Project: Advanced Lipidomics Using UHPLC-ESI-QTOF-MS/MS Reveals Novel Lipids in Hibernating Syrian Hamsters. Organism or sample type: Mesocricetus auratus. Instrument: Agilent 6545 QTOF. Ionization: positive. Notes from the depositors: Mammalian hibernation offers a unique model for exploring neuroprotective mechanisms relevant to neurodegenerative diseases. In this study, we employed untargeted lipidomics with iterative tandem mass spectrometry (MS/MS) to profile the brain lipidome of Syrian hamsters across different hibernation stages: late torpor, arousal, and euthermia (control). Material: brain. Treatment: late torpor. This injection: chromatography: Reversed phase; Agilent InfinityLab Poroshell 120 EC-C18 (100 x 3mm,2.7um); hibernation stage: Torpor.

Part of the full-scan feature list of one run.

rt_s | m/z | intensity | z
913 | 319.284 | 8.4e2 | -
913 | 613.476 | 5.7e2 | -
913 | 361.365 | 5.5e2 | -
913 | 906.846 | 5.5e2 | -
913 | 400.378 | 4.8e2 | -
914 | 336.311 | 9.0e2 | -
914 | 883.772 | 8.4e2 | 1
914 | 925.764 | 7.2e2 | 1
914 | 253.001 | 6.0e2 | -
915 | 857.756 | 3.2e3 | 1
915 | 873.730 | 2.8e3 | 1
915 | 899.746 | 8.5e2 | 1
915 | 167.964 | 7.2e2 | -
915 | 922.863 | 5.9e2 | -
915 | 349.020 | 5.6e2 | -
915 | 829.005 | 5.0e2 | -
915 | 355.033 | 4.9e2 | -
915 | 170.998 | 4.7e2 | -
916 | 177.013 | 6.3e2 | -
916 | 228.196 | 5.7e2 | -
916 | 927.004 | 4.6e2 | -
916 | 109.076 | 4.6e2 | -
917 | 216.959 | 1.2e3 | -
917 | 898.971 | 6.0e2 | -
917 | 262.981 | 5.9e2 | -
917 | 222.151 | 5.5e2 | -
917 | 270.998 | 4.5e2 | -
918 | 186.221 | 7.7e2 | -
918 | 392.355 | 6.4e2 | -
918 | 238.987 | 5.8e2 | -
918 | 300.289 | 5.8e2 | -
918 | 705.015 | 5.4e2 | -
918 | 549.972 | 5.3e2 | -
919 | 452.993 | 9.2e2 | -
919 | 318.279 | 7.5e2 | -
919 | 558.433 | 6.4e2 | -
920 | 449.395 | 1.1e3 | -
920 | 341.397 | 6.6e2 | -
920 | 240.153 | 6.3e2 | -
920 | 410.324 | 6.0e2 | -
920 | 343.131 | 5.9e2 | -
920 | 525.015 | 5.9e2 | -
920 | 166.123 | 5.7e2 | -
921 | 509.020 | 1.0e3 | -
921 | 119.089 | 7.7e2 | -
921 | 652.411 | 7.4e2 | -
921 | 214.012 | 6.2e2 | -
921 | 404.363 | 5.4e2 | -
921 | 383.329 | 4.5e2 | -
922 | 165.138 | 6.8e2 | -
922 | 168.148 | 6.4e2 | -
922 | 157.975 | 5.8e2 | -
923 | 962.954 | 8.3e2 | 1
923 | 454.374 | 6.7e2 | -
923 | 321.227 | 5.3e2 | -
923 | 439.148 | 5.2e2 | -
923 | 258.278 | 5.2e2 | -
923 | 596.587 | 5.0e2 | -
923 | 349.020 | 4.7e2 | -
924 | 344.228 | 3.0e3 | -
924 | 381.340 | 6.6e2 | -
924 | 484.411 | 5.5e2 | -
924 | 523.432 | 5.3e2 | -
924 | 402.233 | 5.1e2 | -
924 | 553.530 | 5.0e2 | -
924 | 424.955 | 4.7e2 | -
925 | 167.154 | 1.9e3 | -
925 | 909.851 | 7.3e2 | -
925 | 427.388 | 7.1e2 | -
925 | 807.791 | 6.5e2 | -
925 | 227.216 | 6.1e2 | -
925 | 787.018 | 4.9e2 | -
925 | 129.107 | 4.8e2 | -
926 | 339.001 | 1.4e3 | -
926 | 416.373 | 6.7e2 | -
926 | 284.179 | 6.1e2 | -
926 | 744.944 | 5.2e2 | -
926 | 565.966 | 5.0e2 | -
926 | 760.577 | 4.7e2 | -
927 | 450.341 | 1.1e3 | -
927 | 1037.907 | 8.4e2 | -
927 | 484.385 | 6.8e2 | -
927 | 246.951 | 4.8e2 | -
928 | 972.933 | 4.6e2 | -
928 | 273.183 | 4.6e2 | -
929 | 128.125 | 1.2e3 | -
929 | 188.965 | 8.0e2 | -
929 | 962.921 | 6.0e2 | -
929 | 179.118 | 5.1e2 | -
929 | 225.136 | 5.0e2 | -
929 | 378.331 | 4.9e2 | -
929 | 651.645 | 4.9e2 | -
929 | 214.982 | 4.7e2 | -
930 | 157.170 | 2.3e3 | -
930 | 564.359 | 1.5e3 | -
930 | 108.081 | 7.7e2 | -
930 | 466.370 | 6.9e2 | -
930 | 334.223 | 5.1e2 | -
931 | 229.002 | 7.4e2 | -
931 | 571.430 | 6.3e2 | -
931 | 408.961 | 5.0e2 | -
931 | 270.315 | 4.8e2 | -
932 | 262.981 | 6.8e2 | -
932 | 123.092 | 6.5e2 | -
932 | 1038.910 | 5.8e2 | -
933 | 152.107 | 1.1e3 | -
933 | 116.107 | 7.4e2 | -
933 | 667.645 | 6.2e2 | -
933 | 542.428 | 5.8e2 | -
933 | 187.032 | 5.1e2 | -
933 | 414.982 | 5.0e2 | -
934 | 100.112 | 1.4e3 | -
934 | 933.859 | 7.7e2 | 1
934 | 673.530 | 5.7e2 | -
934 | 183.185 | 5.6e2 | -
934 | 809.731 | 4.5e2 | -
935 | 311.006 | 1.2e3 | -
935 | 366.996 | 9.2e2 | -
935 | 283.012 | 6.2e2 | -
935 | 120.984 | 6.0e2 | -
935 | 311.183 | 4.9e2 | -
936 | 907.843 | 2.7e3 | 1
936 | 371.228 | 6.0e2 | -
936 | 797.017 | 6.0e2 | -
936 | 887.746 | 5.5e2 | -
936 | 726.996 | 4.6e2 | -
936 | 959.877 | 4.6e2 | -
937 | 226.990 | 1.4e3 | -
937 | 415.273 | 7.2e2 | -
937 | 871.771 | 6.2e2 | -
937 | 550.988 | 5.7e2 | -
937 | 351.194 | 5.7e2 | -
937 | 136.113 | 5.6e2 | -
937 | 280.996 | 5.2e2 | -
937 | 824.764 | 5.2e2 | -
937 | 852.787 | 5.1e2 | -
938 | 599.461 | 7.9e2 | -
938 | 138.091 | 6.5e2 | -
938 | 224.212 | 6.0e2 | -
938 | 960.882 | 5.0e2 | -
939 | 533.976 | 5.1e2 | -
940 | 132.139 | 9.2e2 | -
940 | 867.816 | 6.7e2 | -
940 | 528.409 | 5.4e2 | -
940 | 179.035 | 5.0e2 | -
940 | 320.294 | 4.5e2 | -
941 | 882.568 | 8.1e2 | -
941 | 787.018 | 5.7e2 | -
941 | 383.028 | 5.6e2 | -
941 | 370.431 | 4.8e2 | -
941 | 423.979 | 4.7e2 | -
942 | 479.405 | 1.1e3 | -
942 | 251.185 | 6.2e2 | -
942 | 759.652 | 6.1e2 | -
942 | 898.972 | 5.8e2 | -
942 | 823.750 | 5.7e2 | -
942 | 585.445 | 5.3e2 | -
942 | 298.963 | 4.9e2 | -
942 | 383.214 | 4.8e2 | -
942 | 157.974 | 4.6e2 | -
943 | 715.010 | 5.7e2 | -
943 | 553.372 | 5.5e2 | -
943 | 972.935 | 4.7e2 | -
944 | 181.170 | 6.8e2 | -
944 | 469.317 | 5.0e2 | -
945 | 270.000 | 9.6e2 | -
945 | 976.974 | 9.6e2 | 1
945 | 284.179 | 4.9e2 | -
945 | 747.565 | 4.5e2 | -
946 | 724.516 | 8.3e2 | -
946 | 227.214 | 6.4e2 | -
946 | 344.299 | 5.8e2 | -
947 | 435.379 | 1.7e3 | -
947 | 101.060 | 6.4e2 | -
947 | 458.325 | 6.2e2 | -
947 | 256.300 | 6.1e2 | -
947 | 523.430 | 4.9e2 | -
947 | 879.815 | 4.8e2 | -
947 | 794.978 | 4.8e2 | -
948 | 686.982 | 1.1e3 | -
948 | 465.388 | 9.9e2 | -
948 | 415.274 | 6.0e2 | -
948 | 944.904 | 4.8e2 | -
948 | 183.186 | 4.6e2 | -
949 | 461.286 | 9.3e2 | -
949 | 117.147 | 8.7e2 | -
949 | 214.012 | 5.8e2 | -
949 | 379.281 | 5.4e2 | -
949 | 282.254 | 5.3e2 | -
949 | 286.963 | 5.3e2 | -
950 | 166.159 | 9.9e2 | -
950 | 192.138 | 8.0e2 | -
950 | 1051.922 | 6.4e2 | 1
950 | 430.293 | 5.5e2 | -
950 | 604.979 | 5.4e2 | -
950 | 507.393 | 5.0e2 | -
950 | 673.530 | 4.7e2 | -
951 | 120.984 | 5.9e2 | -
951 | 494.566 | 5.1e2 | -
951 | 667.647 | 4.6e2 | -
